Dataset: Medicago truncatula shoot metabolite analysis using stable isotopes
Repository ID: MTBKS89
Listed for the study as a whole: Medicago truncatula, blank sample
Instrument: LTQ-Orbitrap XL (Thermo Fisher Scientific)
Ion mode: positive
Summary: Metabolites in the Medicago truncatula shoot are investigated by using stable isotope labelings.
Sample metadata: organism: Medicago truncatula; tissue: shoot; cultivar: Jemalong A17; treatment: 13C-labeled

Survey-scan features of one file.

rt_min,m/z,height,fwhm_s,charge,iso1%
18.25,512.199,1.4e5,9,-,-
18.25,247.083,1.4e5,11,-,-
18.25,246.080,1.3e5,9,-,-
18.25,250.093,1.3e5,9,-,-
18.25,514.206,1.3e5,9,-,-
18.29,436.343,2.7e5,291,-,-
18.33,333.169,3.8e5,9,-,-
18.33,332.165,3.4e5,9,-,-
18.33,334.172,2.8e5,9,-,-
18.33,331.162,2.2e5,9,-,-
18.33,335.175,1.7e5,9,-,-
18.33,338.124,1.4e5,9,-,-
18.33,337.121,1.3e5,9,-,-
18.33,342.213,1.2e5,9,1,16
18.33,339.127,1.2e5,9,-,-
18.40,450.192,3.3e5,11,1,36
18.40,446.178,2.5e5,11,-,-
18.40,445.175,1.5e5,11,-,-
18.44,448.185,4.9e5,11,-,-
18.44,449.188,4.8e5,11,-,-
18.44,447.182,3.7e5,11,-,-
18.44,184.003,1.2e5,67,-,-
18.48,342.176,1.6e5,11,-,-
18.59,102.034,3.3e5,97,-,-
18.63,195.088,5.7e5,166,-,-
18.63,349.191,4.9e5,11,-,-
18.63,345.178,4.1e5,11,-,-
18.63,352.140,2.9e5,11,-,-
18.63,353.143,2.8e5,9,-,-
18.63,351.136,2.3e5,11,-,-
18.63,256.084,2.0e5,11,-,-
18.63,344.174,1.7e5,11,-,-
18.63,257.088,1.6e5,11,-,-
18.63,255.081,1.5e5,11,-,-
18.63,354.146,1.4e5,11,-,-
18.63,294.862,1.3e5,11,3,52
18.63,350.133,1.2e5,11,-,-
18.63,258.091,1.2e5,9,-,-
18.66,331.192,2.1e5,8,-,-
18.66,332.196,2.0e5,8,-,-
18.66,330.189,2.0e5,8,-,-
18.66,173.030,1.2e5,174,-,-
18.66,329.185,1.2e5,8,-,-
18.77,323.203,4.2e5,9,-,-
18.77,322.199,3.5e5,9,-,-
18.77,305.077,2.7e5,11,1,15
18.77,324.206,2.6e5,9,-,-
18.77,321.196,2.6e5,9,-,-
18.77,328.158,2.2e5,9,-,-
18.77,306.176,2.0e5,9,-,-
18.77,320.193,1.8e5,9,-,-
18.77,327.155,1.7e5,9,-,-
18.77,312.166,1.7e5,9,1,35
18.77,305.173,1.7e5,9,-,-
18.77,318.186,1.5e5,9,-,-
18.77,317.183,1.3e5,9,-,-
18.77,304.169,1.3e5,9,-,-
18.77,326.151,1.2e5,9,-,-
18.77,329.162,1.2e5,9,-,-
18.84,102.034,3.3e5,17,-,-
18.84,300.199,1.2e5,11,2,36
18.92,408.209,1.8e5,9,-,-
18.92,407.206,1.6e5,11,-,-
18.92,406.202,1.4e5,11,-,-
18.96,451.260,1.9e5,11,-,-
18.96,438.293,1.8e5,8,-,-
18.96,450.257,1.8e5,11,-,-
18.96,437.290,1.7e5,8,-,-
18.96,415.219,1.6e5,8,-,-
18.96,439.296,1.6e5,8,-,-
18.96,412.161,1.5e5,8,-,-
18.96,449.253,1.5e5,11,-,-
18.96,413.164,1.5e5,11,-,-
18.96,416.223,1.4e5,11,-,-
18.96,414.216,1.3e5,7,-,-
18.96,456.215,1.3e5,11,-,-
18.96,435.237,1.3e5,11,-,-
18.96,455.212,1.3e5,11,-,-
18.96,417.226,1.2e5,8,1,43
18.96,452.263,1.2e5,11,1,46
18.96,436.286,1.2e5,8,-,-
19.02,344.229,2.7e5,7,-,-
19.02,294.862,2.3e5,8,3,40
19.02,372.260,1.7e5,8,-,-
19.05,244.071,3.0e5,13,1,22
19.05,243.570,2.8e5,11,-,-
19.05,243.068,2.3e5,11,-,-
19.05,244.573,2.1e5,13,2,31
19.05,331.151,1.3e5,10,-,-
19.05,816.286,1.2e5,9,1,68
19.07,494.247,6.4e5,9,-,-
19.07,442.165,6.3e5,9,-,-
19.07,493.243,6.0e5,9,-,-
19.07,132.056,5.7e5,9,-,-
19.07,133.059,5.7e5,9,-,-
19.07,467.157,5.6e5,9,-,-
19.07,441.162,5.1e5,9,-,-
19.07,256.084,4.6e5,11,-,-
19.07,495.250,4.4e5,9,1,34
19.07,895.364,4.4e5,6,-,-
